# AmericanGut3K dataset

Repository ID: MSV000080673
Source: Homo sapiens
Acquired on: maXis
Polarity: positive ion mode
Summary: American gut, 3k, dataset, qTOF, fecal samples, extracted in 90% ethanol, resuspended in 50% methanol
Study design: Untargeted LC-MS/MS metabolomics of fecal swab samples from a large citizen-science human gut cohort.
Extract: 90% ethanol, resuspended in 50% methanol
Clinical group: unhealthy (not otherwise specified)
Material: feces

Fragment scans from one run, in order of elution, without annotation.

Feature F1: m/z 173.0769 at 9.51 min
mz,intensity
130.0608,100
173.0765,49
131.0555,8
129.0636,5

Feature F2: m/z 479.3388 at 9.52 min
mz,intensity
98.9834,100
311.1365,40
437.3614,35
169.0352,31
308.8146,29
435.3590,27
236.0886,24
157.0999,23
176.9306,23
308.8747,22
243.0407,19
360.1982,19
467.9550,17
256.2656,17
441.2951,16
465.3839,16
205.9778,15
284.1746,15
391.8504,15
419.2327,15
82.9424,14
85.1012,14

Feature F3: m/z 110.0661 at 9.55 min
mz,intensity
110.0695,100
79.0006,7
93.0455,6

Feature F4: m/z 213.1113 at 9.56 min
mz,intensity
152.1107,100
151.0861,79
152.9985,74
174.1155,71
172.0838,68
97.0997,65
158.0910,65
195.0650,65
170.1931,56
173.0910,53
152.0018,50

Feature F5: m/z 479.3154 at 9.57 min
mz,intensity
98.9832,100
214.1034,51
435.3513,49
389.8553,40
140.9699,36
451.0454,36
225.0565,34
262.8682,30
311.1212,30
120.0877,29
186.0586,29
116.9934,28
476.2915,26
345.1861,25
476.4218,25
298.3064,21
311.1492,21
104.0064,20
195.9723,20
308.8186,20
476.3904,20

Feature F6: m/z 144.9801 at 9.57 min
mz,intensity
121.9645,100
131.9607,70
85.0384,23
104.0436,16
144.9827,16
103.0480,13
105.0433,8
98.0945,6
86.0432,5
101.0674,5
122.9700,4

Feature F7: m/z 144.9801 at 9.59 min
mz,intensity
121.9650,100
144.9815,70
104.0458,34
131.9576,23
85.0409,15
103.0479,7
87.0134,6
133.9539,5
139.9661,5

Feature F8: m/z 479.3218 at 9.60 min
mz,intensity
479.3214,100
98.9822,24
477.1561,9
267.1716,8
233.0385,8
435.3538,8
476.2897,7
159.1502,6
255.2862,6
277.1311,6
147.1122,6
312.9837,6
313.1831,6
190.9048,6
477.3155,6
87.0423,5
286.1800,5
308.8543,5
98.9671,5
211.1118,5
310.3061,5
425.2596,5

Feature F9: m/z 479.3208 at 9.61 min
mz,intensity
479.3230,100
98.9814,14
90.9769,9
443.7191,6
101.0665,5
190.0138,5
311.1319,5
169.0761,5
118.0901,4
138.0625,4
254.0386,4
250.8774,4
312.9832,4
477.3705,4
82.9418,4
163.9894,4
124.9319,3
309.1301,3
457.2350,3
477.3120,3
477.3394,3
421.2600,3

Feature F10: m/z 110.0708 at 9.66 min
mz,intensity
110.0693,100
92.0477,6
93.0433,5
97.0061,4

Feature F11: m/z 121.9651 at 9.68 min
mz,intensity
122.0934,100
121.9644,79
121.0871,15
122.0665,14

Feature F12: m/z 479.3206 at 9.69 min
mz,intensity
479.3242,100
98.9837,25
311.1302,13
244.0261,8
302.1172,6
436.9863,6
80.9477,6
311.1898,5
181.9511,5
414.2001,5
82.9448,4
148.0089,4
297.1342,4
476.2906,4
107.9618,4
184.8857,4
229.1005,4
272.9734,4
243.9437,4
359.2236,4
435.3511,4
476.2686,4

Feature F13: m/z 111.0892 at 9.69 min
mz,intensity
111.0908,100
93.0698,10
93.0446,9

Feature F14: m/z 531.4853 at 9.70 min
mz,intensity
531.4891,100
158.9611,20
226.9489,20
529.3680,10
516.3134,9
334.8141,8
294.2223,8
82.9436,7
191.8999,7
195.0658,7
234.1764,7
298.0315,7
192.9045,6
529.3214,6
190.8994,6
529.4032,6
230.9799,6
485.1812,6
295.8962,5
391.1193,5
90.9796,5
529.2618,5

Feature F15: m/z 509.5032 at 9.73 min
mz,intensity
282.2784,100
509.5073,94
254.2499,92
283.2798,55
281.2932,21
310.3067,17
133.0838,13
253.2587,12
285.2866,12
189.0458,10
240.9672,10
272.9775,10
101.0734,9
168.0320,9
180.0394,9
298.2879,9
299.3044,8
506.4091,8
271.2801,8
174.9342,8
184.8910,8
216.9216,8

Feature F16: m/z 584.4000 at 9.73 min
mz,intensity
582.8685,100
584.3937,59
517.8146,47
80.9452,45
417.7759,45
283.2825,41
560.8235,41
457.2788,40
147.0132,35
266.8691,35
418.9897,34
581.1861,34
582.3546,34
176.0613,30
211.0370,30
336.2184,30
509.5132,28
173.1304,27
190.0345,27
429.2908,27
492.8525,27
133.9811,25

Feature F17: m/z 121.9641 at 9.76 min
mz,intensity
122.0940,100
121.9627,58
122.0681,45

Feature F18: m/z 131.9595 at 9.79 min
mz,intensity
86.0946,100
121.9709,16
87.1039,12
78.9965,10
86.0412,7
131.9572,7
87.0863,7
118.0533,6
130.1225,6

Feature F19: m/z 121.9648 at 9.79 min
mz,intensity
121.9652,100
95.0840,14

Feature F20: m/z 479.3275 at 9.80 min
mz,intensity
479.3217,100
311.1339,14
98.9836,13
477.2951,6
477.1445,4
124.9378,4
197.2169,4
170.0272,4
90.9747,3
310.0602,3
322.7599,3
148.9363,3
273.1393,3
284.9907,3
295.1062,3
476.2859,3
326.8054,3
341.2054,3
393.2201,3
184.9925,3
194.1168,3
205.1018,3

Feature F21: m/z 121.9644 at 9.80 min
mz,intensity
121.9632,100
97.0727,20

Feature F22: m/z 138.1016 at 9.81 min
mz,intensity
138.0995,100
121.0604,8
95.0445,7
97.0769,6
110.0846,6
119.0599,5
120.0561,5
136.1084,4
98.0567,4

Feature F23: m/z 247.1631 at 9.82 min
mz,intensity
124.0850,100
247.1638,13
125.0916,11
189.1096,7
148.0859,6
206.1378,5

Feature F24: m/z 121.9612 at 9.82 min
mz,intensity
121.9625,100
95.0590,10

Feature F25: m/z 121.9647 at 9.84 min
mz,intensity
121.9653,100
122.0795,56
121.0750,20

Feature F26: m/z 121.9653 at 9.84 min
mz,intensity
121.9635,100
122.0950,22
122.0710,10

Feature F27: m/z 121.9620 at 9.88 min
mz,intensity
82.0645,100
93.0661,79

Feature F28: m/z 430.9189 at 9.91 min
mz,intensity
226.9512,100
429.2770,40
429.3178,30
158.9643,16
90.9782,16
168.0338,11
428.3138,11
98.9845,10
213.0117,10
116.9940,8
175.0302,8
300.9989,8
95.0461,7
104.9935,7
261.9234,7
258.9557,7
295.0941,6
411.4416,6
295.1157,6
162.9982,6
196.0056,6
216.9203,6

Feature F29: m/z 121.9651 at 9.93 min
mz,intensity
121.9659,100
79.0504,11
95.0597,11

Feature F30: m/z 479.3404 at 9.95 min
mz,intensity
124.9367,100
311.1332,100
98.9828,48
178.0075,45
242.9286,44
343.2309,40
147.0194,36
90.9760,35
341.0364,35
170.0319,33
417.2828,28
441.0163,28
107.9639,26
226.9537,26
154.9674,25
409.2241,25
167.1447,24
435.2305,24
354.9790,22
477.3248,22
344.2154,20
410.9814,20

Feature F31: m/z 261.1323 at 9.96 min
mz,intensity
261.1305,100
90.9757,10
164.1034,7
126.0359,4
127.0261,4
152.0773,4
158.9641,3
232.0722,3
215.1275,3
123.0765,3
87.9767,3
150.0652,3
179.0815,3

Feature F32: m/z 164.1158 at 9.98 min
mz,intensity
124.0861,100
164.1166,96
148.0914,50
90.9783,25
136.0926,15
110.0718,13
140.0813,13
148.8646,9

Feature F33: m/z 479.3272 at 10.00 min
mz,intensity
479.3224,100
98.9838,17
311.1241,8
477.1776,7
124.9359,6
421.2216,6
140.0734,6
142.9433,5
120.9884,5
283.1600,5
226.9441,5
133.0807,4
435.3720,4
242.0034,4
332.2233,4
352.7966,4
207.8910,4
365.9975,4
132.9820,4
362.0578,4
268.1676,4
344.0266,3

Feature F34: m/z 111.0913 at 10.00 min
mz,intensity
111.0906,100
85.0379,4

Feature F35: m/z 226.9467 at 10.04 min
mz,intensity
90.9751,100
158.9619,74
184.1478,8
216.8221,6
147.0974,5
184.0174,5
82.9477,5
184.1858,4
101.0683,4

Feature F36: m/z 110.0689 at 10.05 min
mz,intensity
110.0704,100
83.0609,12

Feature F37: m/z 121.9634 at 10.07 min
mz,intensity
121.9650,100
82.0621,15

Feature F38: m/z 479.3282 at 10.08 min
mz,intensity
479.3239,100
124.9354,16
98.9855,8
269.0072,6
311.1394,6
264.9641,6
477.3173,5
107.9678,5
474.3555,5
106.9512,5
333.9995,5
345.2444,4
140.9712,4
477.2741,4
214.9425,4
415.1387,4
158.9621,4
240.9528,4
435.3549,4
241.0400,4
437.3330,4
216.1051,3

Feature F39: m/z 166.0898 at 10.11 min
mz,intensity
124.0858,100
125.0685,24
148.0866,10
84.0431,4
125.0134,4

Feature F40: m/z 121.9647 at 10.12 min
mz,intensity
121.9661,100
80.9400,12
120.0739,11
119.8895,11
80.0495,10
82.0659,8
118.0849,8

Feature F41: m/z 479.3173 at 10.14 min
mz,intensity
479.3232,100
98.9835,14
124.9353,5
243.9487,5
370.3810,5
158.9622,4
311.1476,3
133.0843,3
201.0121,3
317.9550,3
130.9695,3
230.9856,3
244.0631,3
312.0140,3
271.0953,3
405.1767,3
411.0093,3
436.3683,3
90.9736,3
244.0997,3
367.0069,3
311.0264,2

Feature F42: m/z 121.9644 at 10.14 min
mz,intensity
121.9643,100
94.0624,9

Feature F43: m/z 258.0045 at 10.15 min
mz,intensity
90.9768,100
190.0198,18
256.2932,17
104.0062,14
118.0649,12
134.0453,11
256.2591,10
147.0114,9
232.1399,9
105.0118,9
108.9528,8
149.0780,8
106.0102,7
160.9200,7
155.9598,7
132.0733,6
149.0106,6
216.9946,5
147.9983,5

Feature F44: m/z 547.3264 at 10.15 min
mz,intensity
479.3199,100
480.3265,35
545.4264,18
545.3683,16
216.9183,11
544.3997,11
226.9463,11
545.4989,10
311.1326,9
381.1005,9
528.9982,8
362.9228,7
83.0203,7
481.0343,7
123.0528,6
353.8104,6
281.0665,6
282.9756,6
356.9294,6
413.0048,5
454.0006,5
299.0048,5

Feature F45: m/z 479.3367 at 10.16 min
mz,intensity
98.9825,100
311.1359,93
124.9353,84
249.0059,31
275.0009,28
190.9060,25
359.2119,25
191.0155,23
171.0325,22
163.9073,21
465.3518,21
263.9623,19
282.2752,19
90.9753,18
279.0069,17
175.0362,15
264.0644,15
318.9915,15
345.0955,15
283.1680,15
412.2161,15
465.3855,15

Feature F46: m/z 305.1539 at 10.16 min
mz,intensity
305.1560,100
212.2368,14
190.0143,12
170.0302,11
147.0118,10
91.0535,8
168.0361,7
238.9494,5
191.0141,5
234.0163,5
152.0047,4
80.9465,4
106.0593,4
150.9966,4
104.0056,3

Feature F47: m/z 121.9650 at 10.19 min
mz,intensity
121.9655,100
105.0695,9
104.0505,6

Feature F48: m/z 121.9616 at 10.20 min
mz,intensity
121.9644,100
122.0965,47
122.0685,25
121.0658,8

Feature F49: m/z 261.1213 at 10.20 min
mz,intensity
84.0819,100
90.9735,100
175.0830,63
218.1874,61
91.9769,58
158.9585,55
203.1374,55
205.1172,53
125.0280,50
192.8988,47
259.1250,45
124.0850,42

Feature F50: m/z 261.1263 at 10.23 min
mz,intensity
261.1298,100
90.9750,15
202.1023,5
91.9783,4
192.8986,4
232.0845,3
259.1790,3
146.0481,3
192.0230,2
126.0283,2

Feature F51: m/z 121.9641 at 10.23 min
mz,intensity
121.9644,100
83.0597,8

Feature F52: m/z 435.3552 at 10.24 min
mz,intensity
98.9835,100
433.1437,6
119.0842,6
116.9920,6
189.0627,5
138.9800,5
265.1231,5
433.1815,5
233.0528,4
268.1701,4
123.0490,4

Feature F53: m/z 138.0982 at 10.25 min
mz,intensity
138.1008,100
123.0707,5

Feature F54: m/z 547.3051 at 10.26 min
mz,intensity
479.3262,100
480.3242,41
545.3636,30
547.3000,20
253.9475,14
544.9924,11
480.0030,10
415.2153,10
410.0763,9
255.0214,8
180.9812,8
478.1358,8
378.9018,8
380.9716,8
410.8563,8
87.0408,7
311.0324,7
169.0446,7
173.0871,7
275.1163,7
401.0032,7
147.0103,7

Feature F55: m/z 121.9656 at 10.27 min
mz,intensity
121.9646,100
103.9535,7
93.0334,4

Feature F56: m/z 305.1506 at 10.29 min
mz,intensity
305.1546,100
212.2323,13
168.0390,8
156.0218,6
147.0118,5
258.0108,5
303.1359,5
190.0168,4
80.9458,4
122.9798,4
155.9635,4
169.0283,3
251.1474,3
140.9043,3

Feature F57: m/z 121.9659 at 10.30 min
mz,intensity
121.9642,100
107.0692,5
95.0597,5
83.0600,4
85.9810,4

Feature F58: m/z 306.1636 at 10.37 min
mz,intensity
304.2990,100
91.0523,42
212.2341,32
306.1599,30
104.0074,17
168.0357,17
151.0099,15
169.0349,14
190.0177,14
215.0030,13
171.0295,13
259.0067,12
191.0225,12
301.9338,12
205.1286,12
250.1046,11
257.9897,11
265.0548,10
213.2401,9
304.1404,9
170.0289,8

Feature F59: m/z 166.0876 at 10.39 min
mz,intensity
124.0858,100
148.0874,12
125.0680,11
83.0592,5
124.0633,4
123.0931,4

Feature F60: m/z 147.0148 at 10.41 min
mz,intensity
123.9634,100
133.9589,23
121.9663,5

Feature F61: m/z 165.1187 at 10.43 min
mz,intensity
124.0856,100
148.0841,26
125.0735,15
151.8759,9
149.0885,6
84.0383,6
123.0924,5

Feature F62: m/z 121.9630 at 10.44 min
mz,intensity
121.9651,100
95.0610,6

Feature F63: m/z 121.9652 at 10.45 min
mz,intensity
121.9637,100
107.0754,18
83.0572,12
107.0614,10

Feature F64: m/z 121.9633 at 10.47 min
mz,intensity
121.9635,100
98.9492,8
82.0593,6

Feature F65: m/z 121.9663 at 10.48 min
mz,intensity
121.9627,100
105.0678,29

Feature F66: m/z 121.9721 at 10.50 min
mz,intensity
103.9542,100
105.0660,93
82.0635,83
106.0635,83
